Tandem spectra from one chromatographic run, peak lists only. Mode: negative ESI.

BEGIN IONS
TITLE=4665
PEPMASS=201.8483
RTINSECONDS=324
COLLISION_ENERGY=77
51.9538 6
59.0138 74
60.0174 11
61.9885 100
END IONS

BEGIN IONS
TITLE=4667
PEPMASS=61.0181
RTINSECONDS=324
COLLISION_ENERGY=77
61.0181 100
END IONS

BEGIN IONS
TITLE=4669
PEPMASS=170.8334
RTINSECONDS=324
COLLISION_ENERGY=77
47.0448 6
72.0344 8
170.8334 100
END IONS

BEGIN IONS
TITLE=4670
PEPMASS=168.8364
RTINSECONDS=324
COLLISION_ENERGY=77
43.1609 10
52.9054 10
54.4587 9
84.7982 10
91.6258 10
103.1384 9
168.8364 100
END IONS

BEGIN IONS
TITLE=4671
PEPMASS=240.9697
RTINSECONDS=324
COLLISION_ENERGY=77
59.0139 100
103.9111 6
107.9201 5
141.8619 5
214.0903 5
END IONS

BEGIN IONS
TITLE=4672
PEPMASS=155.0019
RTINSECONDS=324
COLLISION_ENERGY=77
51.8989 100
70.9436 91
85.0104 98
END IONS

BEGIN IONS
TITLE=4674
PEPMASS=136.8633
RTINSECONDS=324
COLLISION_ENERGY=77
46.0017 10
88.0802 7
90.0957 10
136.8629 100
END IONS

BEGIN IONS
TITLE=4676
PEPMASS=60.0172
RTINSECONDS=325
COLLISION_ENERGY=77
60.0173 100
END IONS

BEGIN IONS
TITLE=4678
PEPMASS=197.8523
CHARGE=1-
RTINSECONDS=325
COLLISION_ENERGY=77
45.9935 4
52.3180 2
57.7304 2
61.9884 100
62.3806 2
68.6356 2
79.5187 2
88.3057 1
197.8528 3
END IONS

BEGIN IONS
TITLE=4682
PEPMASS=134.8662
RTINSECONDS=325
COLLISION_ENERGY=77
81.8705 2
105.0828 2
134.8654 100
END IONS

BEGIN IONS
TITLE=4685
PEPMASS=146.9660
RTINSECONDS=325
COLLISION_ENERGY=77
45.9935 4
61.9884 100
END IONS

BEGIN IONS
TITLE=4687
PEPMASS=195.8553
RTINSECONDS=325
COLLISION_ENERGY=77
45.9935 3
61.9884 100
81.9577 2
130.0399 2
195.8562 3
END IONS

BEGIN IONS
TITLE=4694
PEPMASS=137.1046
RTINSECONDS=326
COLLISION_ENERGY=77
90.0958 1
137.1047 100
END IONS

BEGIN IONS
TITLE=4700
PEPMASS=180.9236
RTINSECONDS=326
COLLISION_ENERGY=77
41.0145 25
51.0022 13
83.0252 100
94.8684 12
112.9224 18
180.9240 24
END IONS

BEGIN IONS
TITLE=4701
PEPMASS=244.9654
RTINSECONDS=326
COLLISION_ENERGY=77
59.0139 100
74.3141 14
180.5548 15
239.7588 15
END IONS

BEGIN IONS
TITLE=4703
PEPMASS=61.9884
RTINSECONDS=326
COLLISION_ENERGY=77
45.9935 7
61.9884 100
END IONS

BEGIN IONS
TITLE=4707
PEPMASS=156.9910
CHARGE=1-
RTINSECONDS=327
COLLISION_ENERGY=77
59.0139 100
69.8815 7
112.9230 9
136.9597 7
END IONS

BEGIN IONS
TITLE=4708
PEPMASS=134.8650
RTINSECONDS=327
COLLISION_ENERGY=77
41.2042 2
47.5050 2
63.3176 2
66.8148 1
94.7118 2
134.8655 100
END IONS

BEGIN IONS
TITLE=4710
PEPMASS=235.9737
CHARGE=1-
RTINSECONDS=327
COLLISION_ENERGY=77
58.6291 8
59.0138 100
82.5394 8
90.7085 8
112.4787 7
121.2303 6
223.3759 7
END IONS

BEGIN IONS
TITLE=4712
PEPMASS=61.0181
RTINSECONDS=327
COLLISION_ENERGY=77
61.0181 100
END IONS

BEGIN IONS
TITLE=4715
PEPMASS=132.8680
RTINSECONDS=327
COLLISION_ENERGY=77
55.0771 2
61.9018 1
132.8680 100
END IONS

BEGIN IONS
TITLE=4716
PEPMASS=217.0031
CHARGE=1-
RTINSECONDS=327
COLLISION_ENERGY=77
53.0097 4
59.0138 100
125.9222 4
174.9921 24
217.0036 9
END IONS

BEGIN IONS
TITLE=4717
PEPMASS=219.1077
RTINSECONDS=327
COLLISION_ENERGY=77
50.8761 7
59.0136 11
72.9575 7
78.8492 6
82.5184 6
89.8129 6
137.1047 100
153.4193 6
END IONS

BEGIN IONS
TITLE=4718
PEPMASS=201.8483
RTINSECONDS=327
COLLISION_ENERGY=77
47.0344 5
59.0139 78
60.0174 8
61.9884 100
68.9664 5
END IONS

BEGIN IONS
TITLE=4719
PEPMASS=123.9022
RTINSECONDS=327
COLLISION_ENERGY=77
41.8652 5
44.6977 6
44.7871 5
52.4810 7
59.3521 6
64.4579 6
81.5348 6
123.9023 100
END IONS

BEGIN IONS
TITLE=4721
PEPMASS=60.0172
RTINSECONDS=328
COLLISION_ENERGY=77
60.0173 100
END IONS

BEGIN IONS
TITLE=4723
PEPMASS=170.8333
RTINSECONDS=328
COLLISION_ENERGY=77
53.0382 4
64.0360 4
70.9236 5
131.8236 4
170.8333 100
END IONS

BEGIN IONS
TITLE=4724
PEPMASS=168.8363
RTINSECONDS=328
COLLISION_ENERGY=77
62.3255 9
65.9513 8
103.7566 11
168.8367 100
END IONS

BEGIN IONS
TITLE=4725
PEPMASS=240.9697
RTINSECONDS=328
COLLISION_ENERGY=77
59.0138 100
126.8488 6
157.0742 6
END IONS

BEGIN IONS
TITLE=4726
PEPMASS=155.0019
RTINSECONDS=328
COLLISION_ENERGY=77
42.2707 84
44.4689 82
54.6865 93
56.5898 87
63.1456 92
68.2684 100
81.9833 82
132.9643 88
END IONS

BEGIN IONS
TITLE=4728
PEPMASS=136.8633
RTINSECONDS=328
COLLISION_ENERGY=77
90.0955 6
136.8629 100
END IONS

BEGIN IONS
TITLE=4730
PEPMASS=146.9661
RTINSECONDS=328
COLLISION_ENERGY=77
45.9935 4
61.9885 100
END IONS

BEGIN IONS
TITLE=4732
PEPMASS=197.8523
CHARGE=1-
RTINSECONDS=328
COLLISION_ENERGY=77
45.9936 3
49.0388 2
61.9884 100
188.9228 1
197.8532 3
END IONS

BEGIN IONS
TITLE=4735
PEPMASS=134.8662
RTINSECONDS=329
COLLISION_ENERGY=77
40.7925 1
83.5070 2
121.2158 1
121.7349 2
134.8656 100
END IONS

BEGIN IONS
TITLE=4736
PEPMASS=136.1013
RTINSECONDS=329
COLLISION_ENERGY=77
40.4568 7
40.6739 10
53.0048 8
58.4922 7
136.1010 100
END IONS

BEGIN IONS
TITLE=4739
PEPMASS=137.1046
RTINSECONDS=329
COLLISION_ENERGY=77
90.0955 1
137.1047 100
END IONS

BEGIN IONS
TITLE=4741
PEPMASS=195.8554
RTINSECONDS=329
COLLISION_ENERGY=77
45.9936 5
53.8280 2
58.2524 2
61.7424 2
61.9884 100
113.7161 2
124.7618 2
END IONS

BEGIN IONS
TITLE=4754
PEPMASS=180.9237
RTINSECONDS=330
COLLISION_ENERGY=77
43.9234 9
83.0253 100
152.8179 10
180.9235 22
END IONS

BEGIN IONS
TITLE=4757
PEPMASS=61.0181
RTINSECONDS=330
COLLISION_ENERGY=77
61.0181 100
END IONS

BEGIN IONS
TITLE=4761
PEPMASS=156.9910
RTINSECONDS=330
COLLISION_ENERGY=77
59.0139 100
72.2080 7
112.9225 12
141.6962 6
END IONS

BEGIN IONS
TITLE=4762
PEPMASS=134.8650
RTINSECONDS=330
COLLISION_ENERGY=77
63.8274 1
93.0592 2
111.7696 2
117.3664 2
134.8655 100
END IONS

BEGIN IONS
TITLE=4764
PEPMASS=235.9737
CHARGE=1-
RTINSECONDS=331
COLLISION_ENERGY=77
57.1384 7
59.0138 100
70.9745 7
END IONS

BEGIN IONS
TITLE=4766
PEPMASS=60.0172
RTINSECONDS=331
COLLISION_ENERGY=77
60.0173 100
END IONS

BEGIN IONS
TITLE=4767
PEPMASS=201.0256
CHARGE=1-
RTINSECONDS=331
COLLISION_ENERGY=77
59.0139 100
61.9885 4
119.9269 1
157.0361 5
201.0256 5
END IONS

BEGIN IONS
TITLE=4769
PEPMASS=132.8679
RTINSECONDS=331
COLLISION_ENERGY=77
40.0500 2
40.9612 2
60.5992 2
123.3752 2
132.8680 100
END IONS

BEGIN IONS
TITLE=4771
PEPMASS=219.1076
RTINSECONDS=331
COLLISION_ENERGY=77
55.0709 5
59.0138 10
137.1047 100
151.9359 6
181.0663 6
210.2670 5
END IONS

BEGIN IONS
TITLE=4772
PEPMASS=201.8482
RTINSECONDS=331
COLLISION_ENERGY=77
48.9565 6
59.0139 89
60.0173 16
61.9885 100
62.8974 6
END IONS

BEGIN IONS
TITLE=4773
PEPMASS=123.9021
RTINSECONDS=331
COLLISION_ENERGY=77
43.4095 6
112.6035 5
123.9022 100
END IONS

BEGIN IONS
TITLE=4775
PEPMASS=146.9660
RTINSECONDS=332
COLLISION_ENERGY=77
45.9935 4
61.9884 100
END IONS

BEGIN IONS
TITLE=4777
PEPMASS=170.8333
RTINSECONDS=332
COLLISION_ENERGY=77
82.5558 5
84.1691 5
170.8335 100
END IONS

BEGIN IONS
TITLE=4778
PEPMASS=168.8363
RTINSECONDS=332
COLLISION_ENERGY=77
43.7061 9
48.1074 8
72.4966 8
75.6633 8
168.8364 100
END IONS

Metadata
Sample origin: Escherichia coli
Mass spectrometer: Thermo Orbitrap Exploris 240
Strain: clinical isolate
Dose: 4x MIC
Time: 2 h
Material: bacterial cell pellet
Study: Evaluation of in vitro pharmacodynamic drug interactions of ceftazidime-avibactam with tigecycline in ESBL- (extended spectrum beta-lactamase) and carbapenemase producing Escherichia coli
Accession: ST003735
